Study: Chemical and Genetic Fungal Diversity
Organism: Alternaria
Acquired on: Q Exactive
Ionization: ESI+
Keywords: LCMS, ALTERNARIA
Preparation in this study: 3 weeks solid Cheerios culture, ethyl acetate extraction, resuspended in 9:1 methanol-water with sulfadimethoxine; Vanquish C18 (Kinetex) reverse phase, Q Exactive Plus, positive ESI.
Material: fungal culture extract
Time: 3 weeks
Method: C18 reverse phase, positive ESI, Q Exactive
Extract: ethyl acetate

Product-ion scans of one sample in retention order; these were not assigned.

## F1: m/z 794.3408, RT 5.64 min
60.045 4
305.019 2
307.013 35
308.015 7
316.284 6
317.287 3
335.008 20
336.005 15
345.016 4
362.066 2
363.074 10
364.078 3
374.056 4
378.049 3
389.076 4
390.073 5
391.071 61
392.067 100
393.070 15
409.081 5
419.174 5
432.097 11
433.100 4
434.111 4
439.178 3
446.133 3
448.128 91
449.131 16
457.190 5
561.215 3
579.227 26
580.231 6
595.222 7
596.226 20
597.237 42
598.238 11

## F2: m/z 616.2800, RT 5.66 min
285.039 1
362.104 2
363.112 2
419.175 100
420.178 12
448.129 1
588.373 2

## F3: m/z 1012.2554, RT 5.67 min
203.070 8
336.003 13
392.066 78
393.069 26
419.175 8
448.128 68
449.131 31
453.013 39
467.029 22
481.081 48
482.087 10
483.096 10
494.090 38
495.095 16
497.074 14
509.076 100
510.081 15
521.076 19
522.084 51
523.091 54
524.094 9
527.091 10
539.086 34
540.092 19
556.043 20
582.023 9
600.033 20
753.146 30
771.158 46
772.161 10
779.126 14
796.125 11
797.137 48
798.140 11
814.130 15
815.139 14

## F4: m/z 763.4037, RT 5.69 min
60.045 6
212.972 35
226.951 10
229.998 6
230.982 42
238.003 6
253.998 12
270.042 10
286.061 58
287.043 25
288.052 12
310.060 21
311.068 60
312.076 81
313.081 5
316.284 7
324.077 14
325.058 13
336.004 14
341.079 22
345.016 5
348.089 5
392.066 100
393.069 16
419.217 7
448.129 82
449.132 14
476.245 5
487.237 7
488.245 7
505.248 16
506.255 16
518.279 7
548.291 5
566.301 69
567.303 13

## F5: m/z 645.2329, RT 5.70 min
180.102 1
278.982 2
334.995 2
336.003 14
345.016 6
350.055 2
363.027 1
374.055 5
391.062 1
392.066 88
393.069 8
419.090 2
448.128 100
449.131 12

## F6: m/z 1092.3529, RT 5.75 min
278.982 2
280.050 1
293.992 1
334.995 2
335.165 1
336.003 16
337.006 1
345.016 7
350.055 3
363.026 1
374.055 4
390.071 2
391.069 1
392.066 95
393.068 9
419.089 2
446.133 2
447.135 1
448.128 100
449.131 12
630.381 1

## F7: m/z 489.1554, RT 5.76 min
180.102 2
278.982 4
280.050 2
293.993 2
322.060 1
334.995 3
336.003 21
337.006 2
345.016 9
346.020 1
350.055 4
359.031 1
363.026 2
374.055 5
391.059 2
392.066 100
393.068 11
419.089 2
448.128 76
449.131 11

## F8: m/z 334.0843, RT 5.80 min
67.054 1
81.070 2
95.085 2
109.101 1
158.974 8
176.984 4
181.990 1
213.980 2
224.037 1
226.950 1
231.990 1
252.031 7
257.080 3
265.998 2
270.042 62
271.045 4
288.053 64
289.055 4
292.989 4
293.058 100
293.993 7
294.061 10
311.068 21
312.071 2
334.084 36

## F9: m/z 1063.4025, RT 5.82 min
336.003 3
345.016 1
362.103 1
363.112 3
392.066 18
393.069 1
419.175 100
420.178 10
448.128 21
449.131 2

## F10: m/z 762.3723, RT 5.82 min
184.073 2
198.113 2
212.972 2
230.982 2
257.046 5
270.042 4
275.057 19
276.061 1
285.029 2
287.045 2
288.053 3
298.073 4
332.143 3
334.995 2
336.004 14
345.016 5
350.056 2
350.153 3
374.056 4
382.131 1
392.066 100
393.069 15
393.152 2
419.088 1
424.141 12
425.148 5
448.128 91
449.132 17
453.144 1
454.152 38
455.155 6
547.259 9
548.264 1
565.269 24
566.271 6
716.153 2

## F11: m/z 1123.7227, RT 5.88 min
220.094 27
221.098 1
319.224 21
320.227 2
333.150 1
392.066 2
448.128 2
516.329 39
517.332 5
602.388 2
630.382 100
631.385 18

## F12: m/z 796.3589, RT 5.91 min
60.045 68
81.070 3
95.086 5
282.279 18
283.283 3
300.289 19
301.293 4
306.279 17
307.013 31
307.282 4
318.300 100
319.303 22
335.008 18
336.004 12
345.017 4
363.075 8
374.058 3
376.121 6
378.136 23
379.139 3
391.071 57
392.067 90
393.069 10
402.100 4
409.081 4
432.097 11
448.129 81
449.132 12
455.138 10
473.149 3
488.136 7
516.168 16
517.170 3
581.243 12
599.254 49
600.256 10

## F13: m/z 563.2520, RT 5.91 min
109.101 5
212.971 15
217.050 6
226.951 7
230.982 18
243.066 12
245.047 9
248.050 8
252.033 5
266.059 5
267.067 5
270.042 48
271.064 8
280.040 4
287.045 12
288.053 61
293.058 20
334.074 13
392.068 5
401.166 5
423.134 13
424.141 100
425.145 11
445.158 5
463.165 43
464.170 8
483.105 6
485.123 12
491.150 7
499.100 5
500.081 5
527.091 7
529.111 8
545.103 9
545.234 5
546.088 7

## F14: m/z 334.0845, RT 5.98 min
81.070 2
93.070 1
95.086 2
107.086 1
109.101 2
119.086 1
121.101 2
135.117 1
149.060 3
150.063 3
158.974 8
176.984 4
181.990 1
224.037 2
252.031 7
257.081 3
270.042 61
271.045 5
288.053 63
289.055 5
293.058 100
293.993 2
294.061 9
311.069 21
312.072 2
315.224 1
316.228 1
334.084 41

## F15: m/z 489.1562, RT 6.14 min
180.102 2
278.982 3
280.050 2
293.993 2
322.061 1
334.995 3
336.003 20
337.006 2
345.016 9
346.020 1
350.055 4
359.031 1
363.026 2
374.055 6
391.059 2
392.066 100
393.069 12
419.089 2
448.128 76
449.131 11
471.311 1
489.157 2

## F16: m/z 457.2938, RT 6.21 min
55.055 34
60.045 60
69.070 96
71.049 32
71.086 100
81.070 92
83.085 60
85.065 84
93.070 40
95.085 92
97.065 57
99.080 49
107.085 76
109.101 54
111.080 38
113.060 35
119.086 55
121.101 61
123.117 54
133.101 40
135.117 37
139.112 33
145.101 33
147.117 36
159.117 39
161.096 35
173.096 33
173.132 31
189.091 31
213.127 32
243.138 52
331.226 37
359.173 37
421.272 40
439.281 91
457.291 99

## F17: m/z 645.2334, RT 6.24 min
180.102 1
278.982 2
280.051 1
334.995 2
336.004 17
337.006 1
345.016 6
350.056 3
363.027 1
374.055 4
390.070 1
391.064 1
392.066 100
393.069 11
419.090 2
448.129 89
449.132 10

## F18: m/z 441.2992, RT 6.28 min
57.070 19
59.049 22
69.070 66
71.049 24
71.086 26
81.070 59
83.085 40
93.070 29
95.085 56
97.065 20
99.080 28
105.070 20
107.085 51
109.101 36
111.080 18
119.086 19
121.101 37
123.117 49
133.101 22
135.117 22
137.132 22
139.112 17
145.101 21
147.117 25
161.096 21
163.148 19
173.096 34
189.091 51
201.164 31
225.127 17
267.174 31
281.153 20
299.200 17
405.281 32
423.290 100
424.294 18

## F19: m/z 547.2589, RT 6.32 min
55.935 9
72.938 4
90.948 6
118.086 5
151.977 5
165.971 4
183.982 3
212.972 3
226.951 3
236.049 3
237.057 3
254.059 2
255.067 4
267.067 4
270.041 5
274.064 3
275.073 3
276.080 5
278.096 26
279.103 5
284.122 3
288.052 6
289.088 5
303.104 5
319.123 4
328.111 5
330.127 17
331.127 2
332.143 100
333.148 20
351.160 12
373.169 13
374.174 2
435.169 3
475.201 9
529.248 10

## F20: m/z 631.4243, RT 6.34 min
263.131 9
281.142 18
282.145 1
304.158 4
317.178 7
335.189 100
336.192 11
353.199 24
354.203 2
358.204 1
376.215 27
377.218 3
462.293 2
533.330 3

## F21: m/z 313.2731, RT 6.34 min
55.055 10
57.034 33
57.070 100
67.054 19
69.070 23
71.086 88
79.054 3
81.070 35
83.085 33
85.065 3
85.101 58
86.060 8
89.060 8
93.070 4
95.085 55
97.065 3
97.101 19
99.080 3
99.117 3
103.075 6
105.070 3
107.085 4
109.101 32
111.117 4
121.101 4
123.117 15
125.132 3
135.117 3
137.132 6
147.117 3
239.237 10
257.247 12
273.076 11
294.285 7
295.211 3
298.274 3

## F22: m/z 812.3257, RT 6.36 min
168.101 1
184.073 1
334.996 1
336.004 10
345.016 3
350.055 1
374.056 3
391.057 4
392.066 70
393.069 9
401.078 2
405.073 8
419.089 28
420.090 4
433.102 2
447.124 2
448.128 100
449.132 18
460.125 1
461.136 5
466.140 2
489.155 2
615.222 16
616.226 3

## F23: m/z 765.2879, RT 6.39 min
116.107 1
121.065 15
278.981 1
313.274 2
321.048 2
334.996 2
336.004 12
337.005 1
345.016 4
350.055 1
363.027 1
372.088 1
374.055 3
391.058 4
392.066 100
393.069 12
419.090 4
448.128 66
449.131 10
466.138 3
512.123 2
568.186 36
569.185 8

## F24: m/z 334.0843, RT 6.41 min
67.054 2
69.070 4
81.070 3
83.085 2
93.070 1
95.085 3
107.086 2
109.101 2
119.085 2
120.057 1
121.101 2
133.101 1
135.117 2
158.974 8
167.143 2
168.102 2
176.984 4
181.990 2
187.112 2
224.037 1
245.117 2
252.031 7
257.081 5
270.042 62
271.045 4
287.056 2
288.053 66
289.055 5
293.058 100
293.993 1
294.061 10
297.184 2
311.069 24
312.071 2
315.195 3
334.084 43

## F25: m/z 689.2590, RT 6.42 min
69.974 2
81.070 1
95.085 1
154.049 2
184.073 4
255.211 3
273.221 2
278.982 2
334.997 2
336.004 15
345.017 7
348.003 14
350.019 8
350.056 2
374.055 4
376.072 3
377.043 2
391.068 1
392.066 100
393.069 12
404.066 24
405.073 13
406.081 10
419.089 3
431.087 3
436.092 16
437.096 2
445.104 3
448.129 89
449.132 13
460.129 17
461.135 11
462.144 4
492.155 59
493.157 9
657.234 2

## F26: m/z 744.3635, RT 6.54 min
67.054 1
69.070 1
81.070 2
83.085 1
84.080 1
86.096 1
95.086 2
109.101 1
121.101 1
184.073 2
247.100 2
278.982 2
306.279 3
307.282 3
308.294 3
309.296 2
332.143 4
334.996 2
336.003 12
345.017 4
350.056 1
363.029 1
374.055 3
390.070 1
392.066 84
393.069 10
419.088 1
446.129 1
448.128 100
449.131 15
489.156 1
529.249 2
602.524 1
603.529 2

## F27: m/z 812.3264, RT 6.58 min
168.102 1
278.982 1
334.995 1
336.003 12
345.016 3
350.055 1
374.055 3
390.070 1
391.057 4
392.066 78
393.069 10
401.079 2
405.073 6
419.089 25
420.091 3
433.103 2
447.125 2
448.128 100
449.132 17
460.128 1
461.136 4
466.139 2
489.154 1
615.222 14
616.228 3

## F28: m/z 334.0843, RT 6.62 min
57.070 1
67.054 2
69.070 4
81.070 3
83.086 2
95.085 3
107.086 2
109.101 2
119.086 1
121.101 2
135.117 1
137.096 1
158.974 8
161.096 3
167.143 2
168.102 2
173.132 2
176.984 4
179.143 2
181.989 2
189.091 3
224.037 2
252.030 6
257.080 5
270.042 59
271.045 4
287.056 2
288.053 62
289.055 4
292.063 1
293.058 100
294.061 9
311.069 21
312.071 2
315.193 2
334.085 45

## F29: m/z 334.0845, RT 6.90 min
67.054 2
69.070 4
81.070 5
83.085 2
93.070 2
95.049 2
95.085 5
107.086 3
109.101 4
110.104 2
119.085 1
120.057 1
121.101 2
123.044 2
123.117 2
135.117 2
141.055 1
147.117 1
158.974 9
176.984 4
181.989 2
224.036 2
252.031 7
257.081 5
270.042 62
271.045 5
287.056 3
288.053 62
289.055 5
292.063 1
293.058 100
294.061 8
311.069 22
312.071 2
315.224 2
334.084 47

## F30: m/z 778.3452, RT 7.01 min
135.080 6
209.117 2
225.126 1
243.138 2
265.002 1
278.983 1
306.002 1
307.013 54
308.016 5
334.036 2
334.074 4
335.008 33
336.004 14
345.016 5
350.055 2
353.092 2
362.068 3
363.075 14
364.079 2
374.056 3
381.085 3
384.138 1
390.074 1
391.071 92
392.067 100
393.069 11
409.081 6
419.090 1
432.097 24
433.100 4
448.128 91
449.132 15
493.257 2
512.171 2
581.243 59
582.246 16

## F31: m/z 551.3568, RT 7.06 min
57.070 1
86.096 2
111.042 1
125.000 1
127.036 1
127.112 1
135.080 1
155.068 1
171.063 1
184.073 23
184.169 8
185.077 2
185.173 1
199.094 1
215.089 1
287.146 1
425.214 1
465.245 3
551.355 100

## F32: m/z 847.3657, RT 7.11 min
105.070 4
145.101 6
159.117 3
175.148 8
201.164 17
229.195 8
336.004 15
345.017 7
350.056 6
351.062 4
374.055 5
376.035 3
377.041 3
391.056 7
392.066 100
393.069 11
394.045 3
395.052 5
403.056 4
406.082 6
409.133 5
432.097 21
433.100 5
443.088 6
448.129 81
449.134 19
453.158 3
476.123 32
477.127 6
487.115 5
489.155 5
588.227 3
591.214 3
606.238 15
607.241 4
650.264 7

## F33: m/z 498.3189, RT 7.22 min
67.054 2
69.070 1
81.070 4
86.096 2
95.085 3
109.101 1
184.073 1
220.094 100
221.098 6
279.232 1
301.088 2
301.214 6
371.219 10
372.222 4

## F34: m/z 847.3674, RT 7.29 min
105.070 2
145.101 3
175.148 6
201.164 11
229.195 3
322.061 2
334.996 2
336.004 15
345.016 6
350.055 4
351.062 3
374.055 4
376.035 2
392.066 100
393.069 11
394.045 2
395.052 3
403.056 2
406.082 3
409.134 3
419.089 2
432.097 15
433.101 2
439.079 2
443.089 4
448.129 88
449.133 15
453.158 3
476.124 24
477.127 4
487.115 4
489.156 2
588.228 2
606.238 10
607.240 2
650.263 6

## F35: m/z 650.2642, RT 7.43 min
60.081 2
81.070 1
86.096 9
105.070 2
119.086 2
125.000 3
145.101 1
173.132 1
175.148 5
184.073 100
201.164 3
229.195 4
270.042 2
288.052 2
322.061 1
349.047 2
350.056 2
351.063 4
376.035 3
377.041 2
394.046 1
395.052 4
403.058 3
406.081 2
432.097 15
433.101 2
439.079 2
443.089 4
447.083 1
453.159 2
476.124 17
477.127 2
487.116 3
591.215 1
606.238 2
650.270 2

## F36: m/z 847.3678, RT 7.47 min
105.070 3
145.101 4
159.117 2
175.148 7
201.164 16
229.195 5
334.995 2
336.004 14
345.017 6
350.056 5
351.062 4
374.056 5
376.035 2
377.041 2
392.066 100
393.069 12
394.045 3
395.052 3
403.057 3
406.081 4
409.133 4
432.097 18
433.100 3
443.088 5
448.129 94
449.133 19
453.159 4
476.123 35
477.127 6
487.116 6
489.156 3
588.227 3
606.238 15
607.241 4
650.264 9
651.267 3

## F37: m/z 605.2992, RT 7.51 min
81.070 4
210.993 3
212.972 49
213.975 3
226.951 26
229.003 4
230.982 53
235.988 9
238.987 10
253.998 25
256.998 14
268.998 5
270.042 30
285.065 6
287.045 12
288.052 34
293.058 15
308.055 6
310.061 52
311.065 8
312.052 22
313.060 100
314.064 8
325.060 65
326.064 7
332.142 6
334.084 3
334.158 46
335.164 12
343.071 16
366.087 16
375.185 15
376.190 4
408.196 4
531.264 8
605.294 18

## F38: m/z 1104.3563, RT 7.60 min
154.050 33
168.065 4
210.112 17
310.000 3
336.003 6
364.047 20
392.066 77
393.068 7
403.057 16
404.064 7
405.073 100
406.077 13
419.083 4
431.089 21
432.093 4
445.105 22
446.103 3
447.121 9
448.128 78
449.132 12
459.121 29
460.128 33
461.136 96
462.140 14
656.102 3
657.233 5
710.146 5
711.159 3
712.159 40
713.162 8
730.170 5
753.185 14
754.188 3
907.249 9
908.253 6
1104.355 59

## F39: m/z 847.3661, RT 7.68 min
105.070 2
145.101 3
175.148 5
184.073 4
201.164 8
229.195 3
322.061 2
334.994 2
336.004 15
345.017 5
350.055 4
351.062 2
374.055 4
376.035 2
391.071 2
392.066 100
393.069 11
394.043 2
395.053 3
403.056 2
406.081 3
409.133 2
419.088 2
432.097 13
433.100 3
443.089 3
448.129 90
449.133 18
453.159 2
476.124 23
477.127 4
487.115 4
588.227 2
606.238 7
607.240 2
650.264 5

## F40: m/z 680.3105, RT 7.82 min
69.071 6
100.113 5
147.117 7
152.107 5
175.148 6
187.148 7
189.127 7
270.042 10
288.053 11
336.076 11
341.092 7
364.072 15
391.054 8
392.139 5
406.081 7
412.157 39
413.161 5
421.142 15
438.144 28
440.189 12
442.204 10
447.117 10
448.128 12
453.183 7
463.150 6
465.131 100
466.134 14
483.206 11
485.223 8
512.210 6
609.261 87
610.264 18
637.292 27
638.295 6
662.291 7
680.305 36
